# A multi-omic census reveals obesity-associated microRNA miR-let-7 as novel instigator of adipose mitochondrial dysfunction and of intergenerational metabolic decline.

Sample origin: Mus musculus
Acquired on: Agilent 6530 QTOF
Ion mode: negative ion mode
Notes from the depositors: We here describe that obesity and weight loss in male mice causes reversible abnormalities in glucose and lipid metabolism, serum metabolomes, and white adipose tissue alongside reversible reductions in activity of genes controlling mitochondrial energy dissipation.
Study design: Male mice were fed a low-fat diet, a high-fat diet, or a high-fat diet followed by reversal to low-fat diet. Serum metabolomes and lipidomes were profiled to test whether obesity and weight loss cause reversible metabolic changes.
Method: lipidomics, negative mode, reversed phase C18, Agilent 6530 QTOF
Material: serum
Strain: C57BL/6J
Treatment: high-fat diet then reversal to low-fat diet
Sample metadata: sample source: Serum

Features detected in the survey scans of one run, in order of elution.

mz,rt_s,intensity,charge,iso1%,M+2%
100.998,491,2.0e3,-,-,-
806.648,491,1.4e3,1,48,-
381.226,491,1.1e3,-,-,-
269.243,491,1.1e3,-,-,-
409.310,492,1.4e3,-,-,-
873.017,492,1.3e3,-,-,-
160.056,492,1.2e3,-,-,-
754.679,492,1.2e3,-,-,-
694.990,492,1.7e3,-,-,-
225.012,492,1.2e3,-,-,-
238.996,492,1.2e3,-,-,-
724.645,493,2.8e3,1,66,-
382.011,493,1.9e3,-,-,-
311.167,493,1.3e3,-,-,-
284.266,493,1.2e3,-,-,-
352.209,494,1.5e3,-,-,-
288.012,494,1.3e3,-,-,-
1014.787,494,2.3e3,1,58,37
98.939,494,1.2e3,-,-,-
203.023,495,1.5e3,-,-,-
225.015,495,1.3e3,-,-,-
423.133,495,1.1e3,-,-,-
464.014,495,1.9e3,-,-,-
720.647,495,1.7e3,-,-,-
990.785,495,1.7e3,-,-,-
695.002,495,1.6e3,-,-,-
307.026,495,1.1e3,-,-,-
233.027,496,1.4e3,-,-,-
337.230,496,1.5e3,-,-,-
401.135,496,1.4e3,-,-,-
202.027,497,1.4e3,-,-,-
523.004,497,1.2e3,-,-,-
160.059,497,1.1e3,-,-,-
721.650,497,1.1e3,-,-,-
421.156,498,2.1e3,-,-,-
358.995,498,2.1e3,-,-,-
219.008,498,1.3e3,-,-,-
240.099,498,1.2e3,-,-,-
217.121,498,2.9e3,-,-,-
744.997,498,1.1e3,-,-,-
130.943,499,1.6e3,-,-,-
401.133,499,1.1e3,-,-,-
240.097,499,1.1e3,-,-,-
341.109,499,2.2e3,-,-,-
454.116,499,1.7e3,-,-,-
417.035,499,1.4e3,-,-,-
526.985,499,1.3e3,-,-,-
366.997,499,1.3e3,-,-,-
430.154,499,1.3e3,-,-,-
397.223,499,1.2e3,-,-,-
203.027,500,1.5e3,-,-,-
489.282,500,1.4e3,-,-,-
282.250,500,1.7e3,-,-,-
195.081,500,1.5e3,-,-,-
202.031,500,1.4e3,-,-,-
1038.789,500,1.2e3,-,-,-
288.011,500,1.1e3,-,-,-
422.131,501,2.5e3,-,-,-
376.100,501,2.0e3,-,-,-
179.056,501,1.8e3,-,-,-
301.007,501,1.4e3,-,-,-
737.682,501,2.1e3,-,-,-
365.030,501,1.7e3,-,-,-
477.465,501,1.1e3,-,-,-
240.975,502,1.1e3,-,-,-
499.024,502,1.1e3,-,-,-
680.638,503,1.4e3,1,64,-
604.998,503,1.1e3,-,-,-
697.648,503,1.9e3,-,-,-
253.030,503,1.7e3,-,-,-
297.082,503,1.5e3,-,-,-
746.639,503,1.4e3,1,51,55
746.642,504,1.2e3,1,59,64
824.657,504,1.5e3,1,50,-
340.124,504,1.3e3,-,-,-
358.997,505,2.1e3,-,-,-
220.998,505,2.0e3,-,-,-
337.229,505,1.5e3,-,-,-
672.603,505,1.1e3,1,51,-
113.070,505,2.8e3,-,-,-
389.289,506,2.2e3,-,-,-
680.647,506,1.8e3,1,56,-
520.907,506,1.8e3,-,-,-
269.088,506,1.7e3,-,-,-
440.998,506,1.5e3,-,-,-
678.637,506,1.3e3,1,53,-
716.628,506,1.3e3,-,-,-
740.672,506,2.8e3,1,58,-
219.005,506,1.8e3,-,-,-
159.076,506,1.5e3,-,-,-
299.144,506,1.2e3,-,-,-
195.082,506,1.2e3,-,-,-
366.998,507,1.3e3,-,-,-
602.972,507,1.1e3,-,-,-
794.647,507,1.2e3,1,53,-
766.689,508,1.3e3,-,-,-
154.999,508,2.3e3,-,-,-
288.010,508,1.1e3,-,-,-
307.027,509,1.1e3,-,-,-
417.039,509,1.2e3,-,-,-
423.140,509,1.1e3,-,-,-
684.974,510,1.4e3,-,-,-
687.007,510,1.1e3,-,-,-
485.003,510,1.3e3,-,-,-
928.839,510,1.2e3,-,-,-
710.021,511,1.5e3,-,-,-
217.121,511,2.6e3,-,-,-
234.972,511,1.2e3,-,-,-
688.609,512,1.8e3,-,-,-
299.141,512,1.3e3,-,-,-
319.229,512,1.1e3,-,-,-
444.982,513,2.0e3,-,-,-
113.070,513,2.8e3,-,-,-
223.140,513,2.7e3,-,-,-
422.132,513,1.9e3,-,-,-
155.027,513,1.3e3,-,-,-
321.000,514,2.2e3,-,-,-
284.990,515,1.3e3,-,-,-
1036.999,515,1.3e3,-,-,-
438.966,515,1.1e3,-,-,-
179.055,515,1.5e3,-,-,-
202.029,515,1.1e3,-,-,-
197.961,516,1.7e3,-,-,-
138.019,516,1.4e3,-,-,-
560.991,516,1.2e3,-,-,-
523.002,516,1.4e3,-,-,-
352.212,516,1.3e3,-,-,-
340.123,516,1.3e3,-,-,-
195.081,517,1.3e3,-,-,-
423.130,517,1.2e3,-,-,-
307.027,517,1.1e3,-,-,-
358.999,517,2.0e3,-,-,-
181.069,517,1.6e3,-,-,-
447.029,517,1.4e3,-,-,-
240.097,517,1.2e3,-,-,-
113.070,518,3.1e3,-,-,-
1647.987,518,3.0e3,1,44,-
233.028,518,2.3e3,-,-,-
100.999,518,2.2e3,-,-,-
384.935,518,2.1e3,-,-,-
965.999,518,2.0e3,-,-,-
656.884,518,1.7e3,-,-,-
253.029,518,1.5e3,-,-,-
1062.012,518,1.3e3,-,-,-
1079.977,518,1.2e3,-,-,-
499.035,518,1.1e3,-,-,-
1064.813,518,1.1e3,-,-,-
552.034,518,1.5e3,-,-,-
608.992,518,1.3e3,-,-,-
365.029,519,1.7e3,-,-,-
238.993,519,1.2e3,-,-,-
750.693,519,1.1e3,-,-,-
197.050,519,1.9e3,-,-,-
150.998,519,1.5e3,-,-,-
526.988,519,1.4e3,-,-,-
530.999,520,1.7e3,-,-,-
1040.805,520,1.3e3,1,83,-
690.996,520,1.2e3,-,-,-
744.999,520,1.1e3,-,-,-
358.996,520,2.1e3,-,-,-
712.650,520,1.2e3,-,-,-
375.175,520,1.2e3,-,-,-
160.060,520,1.2e3,-,-,-
642.992,521,1.2e3,-,-,-
499.169,521,1.1e3,-,-,-
225.016,521,1.7e3,-,-,-
340.128,521,1.2e3,-,-,-
764.639,521,1.2e3,1,76,-
1042.819,522,1.2e3,-,-,-
725.676,522,2.1e3,-,-,-
983.012,522,1.4e3,-,-,-
520.964,522,1.4e3,-,-,-
687.619,522,1.1e3,1,69,-
1016.805,523,1.4e3,-,-,-
808.665,523,1.4e3,-,-,-
219.003,523,1.4e3,-,-,-
337.225,523,1.3e3,-,-,-
776.633,523,1.2e3,-,-,-
139.007,523,1.1e3,-,-,-
711.664,523,3.0e3,1,38,-
698.622,523,1.6e3,-,-,-
694.667,524,2.4e3,1,45,-
755.690,524,1.5e3,-,-,-
297.083,524,1.5e3,-,-,-
340.122,524,1.3e3,-,-,-
757.668,524,1.2e3,-,-,-
356.965,524,1.1e3,-,-,-
100.999,524,2.2e3,-,-,-
440.999,524,1.9e3,-,-,-
307.025,524,1.3e3,-,-,-
299.143,524,1.2e3,-,-,-
780.706,525,2.0e3,1,62,-
692.653,525,1.9e3,1,60,-
240.977,525,1.6e3,-,-,-
253.032,525,1.5e3,-,-,-
366.997,525,1.1e3,-,-,-
754.691,526,3.2e3,-,-,-
302.998,526,1.2e3,-,-,-
311.170,526,1.2e3,-,-,-
277.181,526,1.5e3,-,-,-
288.014,526,1.3e3,-,-,-
98.940,527,1.5e3,-,-,-
101.018,527,1.5e3,-,-,-
415.305,527,1.5e3,-,-,-
730.643,527,1.2e3,1,66,55
499.031,527,1.1e3,-,-,-
447.022,527,1.4e3,-,-,-
130.944,527,1.4e3,-,-,-
444.985,528,1.9e3,-,-,-
567.009,528,1.5e3,-,-,-
387.192,528,1.3e3,-,-,-
159.076,529,1.9e3,-,-,-
197.961,529,1.5e3,-,-,-
725.659,529,1.1e3,-,-,-
478.988,529,1.2e3,-,-,-
225.014,530,1.7e3,-,-,-
375.176,530,1.3e3,-,-,-
628.023,530,1.3e3,-,-,-
695.010,530,1.4e3,-,-,-
605.004,530,1.2e3,-,-,-
219.006,531,1.6e3,-,-,-
311.165,531,1.1e3,-,-,-
217.122,532,2.6e3,-,-,-
179.056,532,1.8e3,-,-,-
365.033,532,1.5e3,-,-,-
423.129,532,1.2e3,-,-,-
253.032,532,1.7e3,-,-,-
146.971,532,1.2e3,-,-,-
724.994,532,1.2e3,-,-,-
197.963,533,1.2e3,-,-,-
220.999,533,1.5e3,-,-,-
238.998,533,1.2e3,-,-,-
303.000,533,1.2e3,-,-,-
202.985,533,1.1e3,-,-,-
220.996,534,1.9e3,-,-,-
288.012,534,1.3e3,-,-,-
195.081,534,1.2e3,-,-,-
197.962,534,1.7e3,-,-,-
301.006,534,1.4e3,-,-,-
337.230,535,1.5e3,-,-,-
560.994,535,1.2e3,-,-,-
365.027,536,1.6e3,-,-,-
101.001,536,2.2e3,-,-,-
155.004,537,2.5e3,-,-,-
403.004,537,2.1e3,-,-,-
478.991,537,1.2e3,-,-,-
192.958,537,1.1e3,-,-,-
421.160,538,1.7e3,-,-,-
203.027,538,1.6e3,-,-,-
852.690,538,1.4e3,-,-,-
774.672,538,1.1e3,-,-,-
311.170,538,1.1e3,-,-,-
337.224,538,1.1e3,-,-,-
223.139,538,2.5e3,-,-,-
768.706,538,1.4e3,-,-,-
608.989,538,1.3e3,-,-,-
403.119,538,1.3e3,-,-,-
356.967,538,1.2e3,-,-,-
160.058,538,1.2e3,-,-,-
101.001,539,2.4e3,-,-,-
499.169,539,1.5e3,-,-,-
1079.975,539,1.1e3,-,-,-
387.235,539,1.1e3,-,-,-
365.031,540,1.8e3,-,-,-
384.933,540,1.3e3,-,-,-
225.995,540,1.2e3,-,-,-
708.672,541,1.4e3,-,-,-
401.133,541,1.4e3,-,-,-
276.991,541,3.1e3,-,-,-
520.909,541,2.6e3,-,-,-
217.121,541,2.5e3,-,-,-
792.859,541,2.1e3,-,-,-
269.088,541,2.1e3,-,-,-
656.884,541,1.9e3,-,-,-
928.837,541,1.3e3,-,-,-
1064.812,541,1.2e3,-,-,-
409.309,542,1.7e3,-,-,-
159.076,542,1.7e3,-,-,-
319.227,542,1.1e3,-,-,-
160.975,543,2.3e3,-,-,-
478.984,543,1.2e3,-,-,-
305.213,543,2.5e3,-,-,-
358.999,543,2.2e3,-,-,-
608.997,543,1.3e3,-,-,-
146.969,543,1.3e3,-,-,-
423.136,543,1.2e3,-,-,-
155.004,544,2.4e3,-,-,-
531.001,544,1.8e3,-,-,-
499.030,544,1.2e3,-,-,-
367.003,544,1.2e3,-,-,-
203.025,544,1.9e3,-,-,-
240.978,545,1.5e3,-,-,-
389.024,545,1.2e3,-,-,-
223.139,546,2.7e3,-,-,-
202.031,546,1.5e3,-,-,-
321.002,546,1.9e3,-,-,-
736.680,546,1.8e3,-,-,-
777.013,546,1.1e3,-,-,-
198.974,547,1.4e3,-,-,-
401.131,547,1.3e3,-,-,-
337.226,547,1.1e3,-,-,-
155.002,548,2.7e3,-,-,-
146.970,548,1.5e3,-,-,-
171.096,548,1.2e3,-,-,-
280.980,549,2.1e3,-,-,-
335.032,549,1.9e3,-,-,-
195.084,549,1.5e3,-,-,-
182.989,549,1.2e3,-,-,-
159.110,549,1.1e3,-,-,-
365.029,549,1.7e3,-,-,-
225.013,549,1.7e3,-,-,-
160.976,549,1.5e3,-,-,-
203.028,549,1.4e3,-,-,-
239.000,549,1.2e3,-,-,-
613.004,550,2.3e3,-,-,-
220.999,550,2.2e3,-,-,-
277.182,550,1.7e3,-,-,-
130.944,550,1.2e3,-,-,-
783.020,550,1.1e3,-,-,-
311.166,551,1.3e3,-,-,-
560.991,551,1.1e3,-,-,-
389.025,552,1.2e3,-,-,-
752.709,552,2.7e3,-,-,-
321.000,552,2.4e3,-,-,-
417.035,552,2.0e3,-,-,-
288.016,552,1.5e3,-,-,-
364.975,552,1.3e3,-,-,-
159.075,553,1.8e3,-,-,-
389.286,553,1.7e3,-,-,-
181.067,553,1.3e3,-,-,-
160.059,553,1.3e3,-,-,-
430.156,553,1.2e3,-,-,-
499.170,553,1.2e3,-,-,-
352.211,553,1.2e3,-,-,-
421.155,554,1.8e3,-,-,-
397.225,554,1.6e3,-,-,-
605.003,554,1.3e3,-,-,-
203.025,554,1.2e3,-,-,-
375.176,554,1.2e3,-,-,-
253.031,554,1.9e3,-,-,-
720.686,554,1.6e3,-,-,-
337.224,554,1.2e3,-,-,-
731.009,554,1.1e3,-,-,-
389.999,554,1.1e3,-,-,-
482.149,555,1.7e3,-,-,-
753.713,555,1.5e3,-,-,-
720.680,555,1.3e3,1,74,-
159.108,555,1.1e3,-,-,-
785.698,555,1.1e3,-,-,-
722.699,556,2.2e3,1,51,-
808.737,556,1.8e3,-,-,-
225.014,556,1.5e3,-,-,-
299.146,556,1.4e3,-,-,-
782.723,556,2.7e3,1,64,-
364.975,556,1.3e3,-,-,-
284.988,556,1.3e3,-,-,-
239.001,557,1.2e3,-,-,-
489.284,557,1.5e3,-,-,-
879.038,557,1.3e3,-,-,-
305.213,558,2.8e3,-,-,-
307.025,558,1.6e3,-,-,-
297.081,558,1.6e3,-,-,-
836.699,558,1.4e3,1,66,-
758.673,558,1.3e3,-,-,-
376.097,559,1.7e3,-,-,-
240.977,559,1.5e3,-,-,-
288.009,559,1.5e3,-,-,-
403.005,559,2.3e3,-,-,-
203.028,559,1.3e3,-,-,-
195.078,559,1.2e3,-,-,-
958.969,559,1.2e3,-,-,-
269.090,560,1.9e3,-,-,-
526.987,560,1.7e3,-,-,-
487.303,560,1.2e3,-,-,-
146.974,560,1.1e3,-,-,-
493.019,560,1.1e3,-,-,-
155.000,561,2.5e3,-,-,-
101.004,561,2.2e3,-,-,-
139.007,561,1.1e3,-,-,-
478.988,561,1.4e3,-,-,-
100.999,562,2.0e3,-,-,-
365.029,562,1.9e3,-,-,-
181.069,562,1.4e3,-,-,-
447.020,562,1.5e3,-,-,-
379.092,562,1.1e3,-,-,-
171.098,563,1.1e3,-,-,-
340.123,563,1.7e3,-,-,-
321.000,564,2.4e3,-,-,-
447.028,564,1.7e3,-,-,-
441.254,564,1.1e3,-,-,-
113.070,564,2.8e3,-,-,-
238.998,564,1.4e3,-,-,-
179.056,565,1.5e3,-,-,-
604.999,565,1.4e3,-,-,-
217.121,565,2.6e3,-,-,-
472.007,565,1.1e3,-,-,-
240.095,566,1.4e3,-,-,-
724.996,566,1.2e3,-,-,-
446.199,566,2.2e3,-,-,-
100.999,566,2.1e3,-,-,-
